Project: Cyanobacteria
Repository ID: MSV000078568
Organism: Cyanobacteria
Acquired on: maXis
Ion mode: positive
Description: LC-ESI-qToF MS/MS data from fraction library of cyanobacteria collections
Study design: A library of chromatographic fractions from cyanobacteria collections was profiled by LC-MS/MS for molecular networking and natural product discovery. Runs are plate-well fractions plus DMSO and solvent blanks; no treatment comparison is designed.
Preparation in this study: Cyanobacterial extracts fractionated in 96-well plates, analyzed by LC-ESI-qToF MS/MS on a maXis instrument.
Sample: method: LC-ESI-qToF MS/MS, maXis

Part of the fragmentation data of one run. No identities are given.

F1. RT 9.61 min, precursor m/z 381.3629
#ProductMz,height
379.294,451
365.312,368
308.710,347
273.257,423
254.957,430
227.179,347
216.208,486
199.145,562
183.113,368
177.163,388
173.135,548
159.118,673
157.097,354
151.147,388
149.132,631
147.119,999
145.102,652
143.081,361
133.076,520
131.086,444
105.069,493
95.085,347

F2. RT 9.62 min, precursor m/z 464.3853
#ProductMz,height
462.418,271
461.337,218
455.998,238
441.339,558
426.828,228
424.320,218
423.326,999
394.209,252
385.256,213
299.277,368
298.271,354
281.226,213
271.245,286
270.235,727
264.194,223
259.917,208
243.104,271
242.208,795
223.059,223
221.171,257
217.080,271
132.986,252

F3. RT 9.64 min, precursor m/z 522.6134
#ProductMz,height
520.575,398
520.328,614
519.270,311
519.216,351
482.399,311
465.515,351
457.313,999
457.283,317
455.274,418
453.356,391
431.055,324
385.200,297
271.319,580
271.140,324
270.309,560
262.251,297
252.875,297
249.118,385
235.209,311
215.071,351
195.103,452
165.088,324

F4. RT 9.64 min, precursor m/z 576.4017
#ProductMz,height
574.408,999
573.911,449
573.353,752
572.446,477
565.887,413
509.358,422
505.334,605
449.282,477
441.322,440
424.804,449
423.305,422
377.218,467
350.224,467
339.213,403
320.175,467
243.175,413
216.969,513
205.192,403
203.108,413
181.124,422
133.087,458
109.099,504

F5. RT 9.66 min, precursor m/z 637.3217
#ProductMz,height
635.543,285
635.461,492
635.414,357
621.294,368
620.290,435
619.304,683
591.258,285
587.261,290
573.267,311
565.283,393
559.270,595
545.255,999
535.266,368
518.237,295
503.240,336
499.227,373
497.112,285
430.914,311
407.228,279
271.163,336
226.949,601
158.958,440

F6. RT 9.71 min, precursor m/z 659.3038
#ProductMz,height
657.461,649
657.424,461
657.382,999
656.532,500
656.486,753
655.400,435
622.484,571
599.244,448
585.250,409
554.362,564
490.337,428
410.148,415
368.316,467
367.315,337
313.261,337
313.142,357
312.318,376
293.204,344
274.077,344
263.158,448
243.939,584
191.180,376

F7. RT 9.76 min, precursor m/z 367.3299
#ProductMz,height
365.750,641
365.249,641
365.174,602
365.117,461
359.228,461
350.323,576
350.258,999
332.338,448
331.335,448
254.996,500
252.878,525
250.990,730
250.224,487
235.219,500
171.137,551
165.099,782
163.953,525
142.092,628
140.111,525
129.101,512
123.114,512
95.087,512

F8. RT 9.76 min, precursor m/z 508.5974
#ProductMz,height
506.538,605
506.381,691
506.324,555
505.376,999
505.191,629
500.836,543
494.450,691
493.501,567
465.356,605
442.294,592
360.900,580
284.308,543
271.327,605
268.973,555
265.240,530
256.302,543
228.079,580
219.968,629
185.127,703
158.981,752
155.094,555
128.152,678

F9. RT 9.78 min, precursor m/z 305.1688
#ProductMz,height
303.193,283
303.112,999
303.065,380
295.230,335
286.278,365
268.912,291
261.985,358
176.063,298
166.098,462
154.971,328
135.000,373
107.966,283
107.046,365

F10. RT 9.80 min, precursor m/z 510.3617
#ProductMz,height
508.818,61
508.583,999
508.375,113
508.327,95
508.263,63
507.314,109
499.867,80
499.353,82
495.417,67
469.379,87
414.338,328
408.966,78
324.316,72
299.188,61
276.928,59
254.133,69
237.115,59
217.105,59
210.118,63
161.131,62
135.007,82
125.139,65

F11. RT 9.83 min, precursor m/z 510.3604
#ProductMz,height
508.800,65
508.582,999
508.366,73
508.324,92
507.817,61
507.442,92
507.362,162
507.308,66
499.387,62
499.354,152
473.106,86
471.101,104
469.353,69
467.349,89
414.328,114
394.455,58
373.227,66
371.166,67
348.210,59
321.216,66
271.282,76
207.141,63

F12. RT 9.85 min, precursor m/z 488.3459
#ProductMz,height
486.448,562
486.369,562
485.779,579
485.285,552
478.337,273
477.371,311
474.438,262
472.423,399
460.427,284
455.352,306
453.372,999
395.230,349
351.197,267
336.268,322
331.176,339
331.143,295
243.148,267
229.099,289
226.952,710
199.086,267
154.127,262
128.107,289

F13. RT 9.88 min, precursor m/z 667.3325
#ProductMz,height
665.440,285
622.294,348
594.281,341
593.282,313
577.285,292
576.280,296
567.296,797
566.289,752
565.272,362
551.280,352
550.289,487
549.285,515
521.293,466
504.243,341
503.243,999
493.260,299
466.239,365
465.234,477
451.226,327
421.242,324
311.304,278
226.959,338

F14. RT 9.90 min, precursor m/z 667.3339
#ProductMz,height
651.307,224
649.301,999
623.322,291
594.278,227
593.278,728
576.271,523
575.269,516
567.291,245
566.288,988
550.287,365
549.288,767
548.284,231
522.298,504
521.291,682
504.245,389
503.242,981
492.218,261
466.236,291
465.229,419
452.217,356
423.254,321
422.242,514

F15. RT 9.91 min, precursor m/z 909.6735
#ProductMz,height
906.576,505
824.567,631
777.456,585
645.289,482
522.590,505
517.420,678
514.469,678
511.342,620
504.384,861
498.902,551
485.368,666
474.551,482
458.286,494
456.868,540
430.910,585
379.922,517
362.927,999
221.148,597
202.135,517
158.974,597
147.002,597
109.100,562

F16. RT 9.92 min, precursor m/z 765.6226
#ProductMz,height
671.444,489
634.911,500
544.278,587
498.906,576
450.423,674
412.348,565
393.200,500
380.131,489
368.970,641
365.265,999
362.938,521
355.277,500
353.076,532
339.160,510
329.210,587
320.996,532
275.159,521
275.011,521
226.952,793
203.050,510
195.068,510
158.965,608

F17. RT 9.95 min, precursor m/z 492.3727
#ProductMz,height
490.353,556
489.336,751
488.827,398
457.382,466
456.382,999
456.284,353
455.120,473
449.404,353
427.340,361
425.129,398
403.147,383
396.239,338
367.213,436
288.918,834
278.225,346
218.119,338
213.054,338
200.948,353
195.148,413
167.070,376
146.067,406
133.984,338

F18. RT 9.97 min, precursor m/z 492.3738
#ProductMz,height
490.816,329
490.322,238
489.342,436
478.389,234
477.400,296
460.434,193
457.376,263
456.376,999
422.370,201
422.325,510
421.329,358
415.698,243
357.131,201
288.921,292
258.264,230
227.956,210
224.986,247
212.056,407
209.964,197
184.889,193
151.075,201
140.052,255

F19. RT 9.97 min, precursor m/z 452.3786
#ProductMz,height
449.362,652
425.373,694
424.378,999
416.391,662
413.291,746
413.263,789
388.397,894
382.293,484
343.190,547
314.212,484
312.216,484
299.190,641
298.194,505
291.246,484
286.197,599
262.219,484
249.907,494
222.226,841
222.107,547
194.157,484
147.086,515
91.060,515

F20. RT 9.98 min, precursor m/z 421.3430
#ProductMz,height
419.297,999
419.140,715
418.359,607
398.304,675
355.264,540
354.275,675
353.261,500
351.196,607
338.207,607
321.148,580
286.169,526
275.165,526
261.962,580
253.286,621
226.945,594
218.990,621
216.916,526
167.042,972
163.111,621
150.018,621
149.026,742
133.090,662

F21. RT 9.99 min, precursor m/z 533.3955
#ProductMz,height
531.480,541
531.387,999
531.334,947
531.170,447
530.379,635
515.329,427
487.828,468
469.238,468
466.840,416
455.247,427
448.376,458
394.288,500
391.221,552
324.261,427
313.272,447
284.302,500
235.093,708
231.057,510
225.079,406
201.182,479
155.186,531
136.051,447

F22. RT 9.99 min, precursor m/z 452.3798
#ProductMz,height
450.334,500
450.241,859
449.270,600
425.386,649
424.364,519
420.258,450
417.408,470
414.269,839
413.275,999
409.194,450
388.399,659
342.226,669
300.190,519
298.193,460
249.266,500
248.243,460
216.922,430
193.191,519
173.137,460
166.082,430
134.102,539
125.136,500

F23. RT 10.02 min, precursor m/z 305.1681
#ProductMz,height
303.213,569
303.143,999
303.107,303
277.155,518
223.069,506
214.186,443
213.180,493
186.120,493
113.062,569

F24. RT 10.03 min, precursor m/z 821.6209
#ProductMz,height
751.555,766
750.422,732
522.607,966
507.695,799
485.402,732
450.198,699
421.325,865
417.221,766
409.379,999
408.924,799
390.262,732
374.153,699
364.101,783
315.897,882
313.208,932
305.184,732
255.152,932
213.139,865
173.113,732
153.880,932
150.120,732
132.984,882

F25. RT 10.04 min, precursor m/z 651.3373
#ProductMz,height
649.450,125
648.516,147
648.443,151
634.305,213
633.305,461
588.266,141
587.275,191
578.291,121
561.290,132
560.272,310
559.268,999
550.295,107
515.254,167
487.260,101
486.228,142
485.221,155
473.233,125
447.898,102
430.927,129
422.247,99
304.278,130
177.126,135

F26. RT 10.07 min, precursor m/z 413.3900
#ProductMz,height
411.361,223
410.284,239
396.368,453
395.369,999
353.315,194
301.162,146
227.184,218
214.166,213
213.162,189
199.147,180
185.142,177
179.194,144
177.125,201
173.130,302
159.116,455
157.099,163
145.099,218
135.120,146
133.101,192
131.087,172
129.053,144
95.086,148

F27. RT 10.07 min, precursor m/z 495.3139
#ProductMz,height
493.570,437
493.450,512
493.321,453
492.554,663
492.422,369
492.250,378
482.281,386
481.260,462
476.340,361
463.781,369
463.275,378
454.373,378
453.370,856
453.301,369
442.217,361
416.282,495
274.950,428
257.254,579
256.271,487
226.951,999
158.961,369
138.096,428

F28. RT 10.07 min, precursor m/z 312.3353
#ProductMz,height
310.184,957
298.258,914
275.274,766
257.065,871
244.875,914
226.960,871
213.066,935
180.004,935
107.967,893
93.072,999

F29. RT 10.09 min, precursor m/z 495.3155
#ProductMz,height
493.383,590
493.194,525
492.802,705
492.567,872
492.445,590
492.412,538
492.126,551
490.543,551
465.775,538
455.417,641
455.125,576
454.373,525
453.373,999
449.658,525
357.150,564
319.279,602
260.246,730
257.252,628
242.295,807
226.957,833
158.965,833
158.022,551

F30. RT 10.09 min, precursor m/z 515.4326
#ProductMz,height
513.419,197
513.279,230
507.336,155
474.321,301
473.313,967
473.098,259
472.130,171
418.250,200
417.259,369
362.217,194
361.193,999
345.257,158
329.238,178
313.191,165
310.906,220
306.138,155
305.130,249
292.185,162
291.190,165
249.070,168
243.956,181
226.957,204

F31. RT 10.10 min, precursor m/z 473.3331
#ProductMz,height
471.250,131
471.104,999
418.262,139
417.390,337
417.252,485
416.388,774
366.344,114
362.194,202
361.193,547
306.133,221
305.131,235
249.071,335
248.200,479
230.181,148
193.116,106
187.144,104
175.153,108
172.118,312
141.074,110
133.085,135
108.047,216
96.046,121

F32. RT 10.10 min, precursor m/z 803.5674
#ProductMz,height
801.552,24
799.537,21
799.483,29
687.502,22
664.880,22
598.341,22
447.913,21
415.277,52
414.267,205
414.097,25
413.266,999
410.458,29
371.178,21
359.949,22
321.120,21
315.296,23
302.146,34
301.140,113
221.076,20
189.015,24
173.105,24
113.056,22

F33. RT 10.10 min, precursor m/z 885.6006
#ProductMz,height
881.561,55
816.548,60
685.454,74
601.416,73
515.414,73
498.319,66
497.303,122
496.300,388
495.379,62
495.298,999
493.416,59
475.252,71
455.298,66
454.387,70
453.375,79
430.907,71
415.269,71
414.271,64
413.265,579
301.138,84
297.129,54
291.277,54

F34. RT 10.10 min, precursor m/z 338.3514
#ProductMz,height
332.850,113
322.324,210
321.313,999
304.313,115
303.304,551
268.263,196
254.251,108
233.231,111
226.214,132
223.198,115
198.185,119
195.175,166
193.204,119
180.207,111
177.178,121
169.199,113
163.151,227
158.144,113
135.004,130
127.147,123
123.126,189
111.133,142

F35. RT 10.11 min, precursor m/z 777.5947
#ProductMz,height
775.547,923
774.497,601
681.459,423
641.311,398
541.236,423
515.427,973
442.293,779
413.268,999
393.298,567
385.230,567
384.245,601
359.269,440
359.243,398
309.131,389
307.189,448
305.170,440
298.211,457
251.141,457
219.102,389
167.094,550
158.967,440
143.056,474

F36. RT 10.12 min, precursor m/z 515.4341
#ProductMz,height
513.386,544
512.867,340
474.322,482
473.323,727
473.085,313
439.388,544
417.261,435
413.260,401
399.950,326
361.191,945
360.342,319
345.247,482
341.313,347
325.821,340
305.130,523
291.189,999
275.324,319
255.231,360
249.068,340
199.103,326
169.132,313
121.062,442

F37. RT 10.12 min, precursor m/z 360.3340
#ProductMz,height
358.247,214
358.211,658
358.187,359
358.146,623
357.210,316
343.204,401
342.310,487
341.192,316
340.164,333
288.774,435
285.081,350
238.142,342
237.142,342
226.953,717
211.918,333
191.144,324
186.003,401
178.093,307
158.963,999
90.975,418

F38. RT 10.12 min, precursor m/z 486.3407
#ProductMz,height
484.346,503
483.536,383
483.308,496
483.253,361
473.318,687
458.334,453
451.457,418
450.459,489
450.365,999
444.315,397
424.345,397
422.347,595
421.329,956
410.329,482
362.183,368
350.862,404
250.220,595
222.226,368
212.240,368
108.044,354
96.042,489
95.088,354

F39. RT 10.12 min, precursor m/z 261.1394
#ProductMz,height
259.284,749
259.165,711
259.118,826
259.082,749
257.710,845
244.213,787
241.139,941
231.218,691
221.183,999
200.149,691
175.962,768
107.984,999
90.964,711

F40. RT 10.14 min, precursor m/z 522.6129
#ProductMz,height
520.579,852
520.312,223
519.897,214
519.274,231
501.251,189
490.346,999
486.406,210
485.415,197
452.372,294
451.383,986
437.249,193
428.380,189
381.337,197
320.881,206
286.277,197
285.137,218
284.211,286
277.245,206
270.313,508
141.027,189
132.071,189
128.948,206

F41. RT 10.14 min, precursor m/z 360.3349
#ProductMz,height
358.271,434
358.239,434
358.211,434
357.142,423
342.188,586
319.105,434
237.148,445
226.949,999
163.081,402
158.964,304
119.082,391

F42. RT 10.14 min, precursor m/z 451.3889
#ProductMz,height
449.325,929
449.200,666
413.351,824
413.267,964
382.294,859
373.330,683
363.259,806
337.227,841
328.203,999
322.948,946
300.282,806
239.803,911
239.159,859
221.139,683
213.238,701
173.082,981
159.079,666
152.140,929
141.161,911
137.130,824
134.997,771
125.051,649

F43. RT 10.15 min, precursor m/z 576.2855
#ProductMz,height
574.415,218
574.272,999
573.417,212
573.290,61
542.317,63
541.280,145
540.289,155
538.285,314
531.519,61
530.396,84
503.330,72
502.317,149
447.955,64
395.376,96
318.299,81
313.198,67
283.089,63
241.108,68
226.947,65
219.111,68
181.119,65
173.155,61

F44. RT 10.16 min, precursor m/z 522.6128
#ProductMz,height
520.585,999
520.427,420
520.345,225
484.317,221
483.302,242
462.402,203
457.294,229
452.404,251
401.379,234
401.306,208
395.245,246
383.278,216
382.281,238
372.331,221
319.247,216
301.006,260
276.149,212
270.319,307
265.168,203
223.128,221
164.108,203
117.048,242

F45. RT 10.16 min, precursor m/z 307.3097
#ProductMz,height
305.319,127
305.158,999
289.287,60
271.107,65
263.271,61
259.206,65
250.908,61
149.020,77
135.113,131
123.119,80
109.112,72

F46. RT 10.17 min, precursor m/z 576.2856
#ProductMz,height
574.517,106
574.419,370
574.269,508
573.414,999
541.295,110
540.286,106
539.296,146
538.298,94
525.810,78
507.147,89
505.455,80
502.319,179
491.257,112
423.755,78
383.239,76
345.275,83
251.138,83
235.081,80
226.947,83
176.112,73
175.951,94
159.003,89

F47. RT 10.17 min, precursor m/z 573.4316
#ProductMz,height
571.861,620
571.464,898
570.385,885
570.317,759
565.400,645
540.865,683
540.293,936
538.294,658
507.295,620
504.359,670
502.337,999
502.323,645
421.327,733
342.298,810
314.205,771
300.272,658
292.736,620
281.097,810
258.096,645
214.154,721
174.020,645
161.097,733

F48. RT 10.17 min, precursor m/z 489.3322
#ProductMz,height
487.371,271
486.450,38
486.221,47
453.369,66
451.482,45
449.336,71
443.328,72
423.333,45
422.442,40
422.332,301
422.111,41
421.408,48
421.328,999
419.104,44
415.426,38
409.326,65
370.276,51
286.984,50
256.268,45
247.729,38
238.261,40
215.147,43

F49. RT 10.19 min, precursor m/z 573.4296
#ProductMz,height
570.453,999
538.388,579
538.346,579
535.479,579
519.370,592
509.279,736
507.127,565
502.351,565
502.320,592
403.434,579
372.266,565
333.118,579
329.671,565
298.100,631
264.279,605
252.875,631
243.178,671
235.097,631
173.157,657
171.069,605
163.002,579
107.969,908

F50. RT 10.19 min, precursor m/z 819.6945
#ProductMz,height
817.525,153
815.513,107
801.497,76
682.965,69
672.766,68
621.188,76
565.466,68
548.330,68
522.598,71
473.297,76
470.346,85
426.273,95
423.356,155
422.330,273
421.329,999
415.264,69
392.359,76
386.247,73
362.920,69
333.216,77
233.100,73
146.994,88

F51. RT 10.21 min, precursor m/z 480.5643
#ProductMz,height
477.291,470
441.298,540
440.320,440
437.739,400
437.302,400
437.128,390
410.236,400
352.398,390
298.135,390
288.158,370
278.262,370
265.110,410
262.213,410
261.048,420
256.966,370
256.300,999
242.289,440
223.104,430
214.133,540
199.125,510
139.037,480
127.153,440

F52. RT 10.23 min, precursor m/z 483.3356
#ProductMz,height
481.550,999
481.357,137
481.263,249
480.552,988
480.332,40
467.348,63
464.514,44
451.467,58
450.467,69
447.343,50
441.294,57
437.265,41
433.737,41
417.192,43
413.265,67
403.423,46
336.260,42
319.140,45
296.300,37
257.304,48
227.122,53
175.126,43

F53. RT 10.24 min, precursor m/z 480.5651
#ProductMz,height
478.315,516
478.270,417
478.188,483
466.424,428
464.436,417
464.338,483
453.339,560
442.305,538
441.302,911
367.319,472
279.249,428
278.262,461
258.277,406
257.316,769
256.297,999
240.271,406
227.134,439
226.256,439
223.122,450
189.038,417
169.090,428
127.978,439

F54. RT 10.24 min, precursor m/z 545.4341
#ProductMz,height
543.821,112
543.399,999
534.173,130
512.466,153
503.306,99
487.380,138
419.257,106
407.280,99
406.935,127
403.135,101
385.384,106
382.282,104
317.077,108
313.296,108
308.236,112
301.265,101
293.144,97
235.095,97
218.093,110
210.117,123
143.030,127
113.089,104

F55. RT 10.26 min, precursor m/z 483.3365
#ProductMz,height
481.553,855
481.428,74
481.373,67
481.264,295
480.551,999
466.440,55
464.522,62
463.405,48
463.313,49
447.337,61
441.296,128
418.375,48
413.275,61
371.294,53
311.225,52
256.300,49
254.291,59
242.287,49
234.225,50
226.948,48
149.108,54
121.064,77

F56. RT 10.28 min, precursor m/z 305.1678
#ProductMz,height
303.296,897
303.183,812
303.134,745
303.095,999
282.219,931
281.077,847
265.902,610
259.174,643
245.907,830
242.168,847
229.286,762
161.145,728
160.051,610
158.958,711
157.092,948
150.974,847
149.018,779

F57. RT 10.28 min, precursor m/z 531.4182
#ProductMz,height
529.414,999
529.373,491
529.321,366
522.326,446
521.390,401
514.539,366
514.413,366
472.095,410
466.230,375
430.903,392
403.263,357
377.218,366
359.273,517
333.157,375
329.248,419
287.150,491
287.123,482
257.186,384
243.905,401
184.122,348
150.127,401
142.061,384

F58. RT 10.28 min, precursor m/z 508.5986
#ProductMz,height
506.793,653
506.586,653
506.477,576
505.425,833
505.340,743
489.486,641
489.451,589
489.372,653
483.247,576
478.544,628
471.382,615
465.303,602
441.294,897
437.977,705
288.909,576
268.027,653
265.098,615
259.120,641
256.298,999
226.942,615
166.087,820
107.087,589

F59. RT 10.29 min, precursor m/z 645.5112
#ProductMz,height
643.468,999
643.417,916
642.450,749
641.542,749
577.489,638
506.480,735
491.332,638
474.493,638
473.133,819
471.101,805
443.863,708
436.317,680
371.161,638
357.225,666
340.295,680
321.248,749
256.207,777
226.950,694
207.094,735
195.097,666
177.128,666
125.062,666

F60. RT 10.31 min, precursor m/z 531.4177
#ProductMz,height
529.813,555
529.305,999
508.364,592
466.425,653
405.281,592
362.165,567
359.881,555
350.404,666
335.276,777
331.118,592
325.057,863
262.210,567
241.222,555
214.964,592
192.133,653
173.095,579
155.070,543
155.035,777
127.042,567
125.072,765
112.051,604
103.082,715
